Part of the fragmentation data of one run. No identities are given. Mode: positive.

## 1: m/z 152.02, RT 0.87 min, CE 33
89.04 <25> / 105.00 <24> / 108.98 <53> / 122.90 <703> / 124.06 <136> / 124.96 <26> / 132.90 <163> / 134.04 <142> / 134.92 <1000> / 152.13 <120>

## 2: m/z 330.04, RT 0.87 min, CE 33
162.95 <33> / 198.05 <22> / 216.94 <30> / 240.94 <53> / 258.93 <419> / 276.51 <23> / 277.21 <65> / 294.96 <1000> / 312.06 <34> / 313.00 <87>

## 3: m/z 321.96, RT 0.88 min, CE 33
277.98 <1000>

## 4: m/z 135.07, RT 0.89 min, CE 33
87.94 <29> / 88.87 <1000> / 106.73 <357> / 115.84 <67> / 116.85 <150> / 134.96 <118>

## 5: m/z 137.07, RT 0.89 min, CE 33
135.96 <1000> / 137.01 <88>

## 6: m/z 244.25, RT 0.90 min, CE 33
81.97 <26> / 83.95 <1000> / 85.02 <42> / 136.04 <20> / 215.11 <434> / 216.13 <79> / 225.13 <33> / 226.21 <43> / 227.12 <51>

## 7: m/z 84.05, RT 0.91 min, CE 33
83.92 <1000>

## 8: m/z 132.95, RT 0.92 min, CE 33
72.94 <224> / 85.89 <111> / 86.90 <429> / 96.93 <44> / 100.94 <1000> / 103.95 <45> / 104.99 <51> / 113.97 <814> / 114.95 <227> / 133.01 <492>

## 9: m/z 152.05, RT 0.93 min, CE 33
108.91 <14> / 110.02 <33> / 123.06 <25> / 134.04 <6> / 134.92 <230> / 136.12 <16> / 152.00 <1000>

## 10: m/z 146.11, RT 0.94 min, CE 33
59.97 <57> / 85.97 <120> / 86.84 <455> / 104.01 <371> / 111.05 <17> / 127.29 <54> / 127.97 <577> / 128.98 <274> / 130.08 <16> / 146.05 <1000>

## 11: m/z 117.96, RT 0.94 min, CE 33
71.90 <1000> / 117.95 <347>

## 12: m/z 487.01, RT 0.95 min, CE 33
244.07 <1000>

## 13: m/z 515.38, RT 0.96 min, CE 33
258.13 <64> / 284.24 <146> / 341.33 <1000> / 342.32 <186> / 432.37 <269> / 458.36 <334> / 469.27 <217> / 472.29 <90> / 497.48 <216> / 498.52 <70>

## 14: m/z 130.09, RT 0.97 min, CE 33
83.94 <19> / 84.89 <118> / 111.04 <31> / 111.95 <750> / 130.03 <1000>

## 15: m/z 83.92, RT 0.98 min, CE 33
82.79 <17> / 83.79 <1000>

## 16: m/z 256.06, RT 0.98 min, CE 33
123.91 <1000>

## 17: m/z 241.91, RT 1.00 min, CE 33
223.07 <24> / 224.89 <1000>

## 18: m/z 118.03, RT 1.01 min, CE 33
71.83 <1000> / 98.99 <26> / 99.87 <39> / 101.01 <63> / 117.96 <705>

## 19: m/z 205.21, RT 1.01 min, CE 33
130.01 <23> / 148.96 <94> / 168.99 <64> / 169.94 <333> / 186.10 <322> / 187.05 <1000> / 188.10 <59>

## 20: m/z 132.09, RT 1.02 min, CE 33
68.87 <37> / 84.94 <14> / 86.94 <48> / 112.97 <13> / 114.03 <40> / 115.10 <6> / 131.95 <1000>

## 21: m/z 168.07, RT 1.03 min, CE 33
149.96 <1000>

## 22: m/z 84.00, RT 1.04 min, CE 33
83.10 <31> / 83.88 <1000>

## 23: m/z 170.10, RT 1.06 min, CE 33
124.00 <1000> / 152.94 <281>

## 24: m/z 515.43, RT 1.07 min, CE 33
284.31 <172> / 341.38 <795> / 342.41 <135> / 432.35 <589> / 433.45 <141> / 458.29 <1000> / 459.32 <264> / 469.38 <184> / 472.34 <328> / 497.44 <243>

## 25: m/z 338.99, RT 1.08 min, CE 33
124.01 <71> / 152.95 <53> / 170.02 <1000>

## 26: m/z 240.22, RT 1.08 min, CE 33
197.05 <1000> / 198.20 <141> / 211.19 <336> / 212.22 <51> / 223.01 <46>

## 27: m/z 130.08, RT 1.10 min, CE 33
82.86 <19> / 83.82 <848> / 84.96 <17> / 100.89 <17> / 102.03 <17> / 110.98 <91> / 111.96 <41> / 129.96 <1000>

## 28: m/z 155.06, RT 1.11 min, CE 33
106.90 <87> / 107.89 <307> / 109.03 <242> / 135.86 <66> / 136.89 <1000> / 137.93 <757>

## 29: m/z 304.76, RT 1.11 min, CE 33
107.02 <26> / 135.97 <80> / 153.06 <1000>

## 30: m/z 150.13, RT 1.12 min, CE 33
103.84 <317> / 132.10 <97> / 132.97 <1000>

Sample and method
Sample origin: Nicotiana tabacum
Strain: White Burley
Material: leaf
Method: LC-MS positive ion mode, Thermo LTQ
Data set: M-CMV infected Nicotiana tabacum
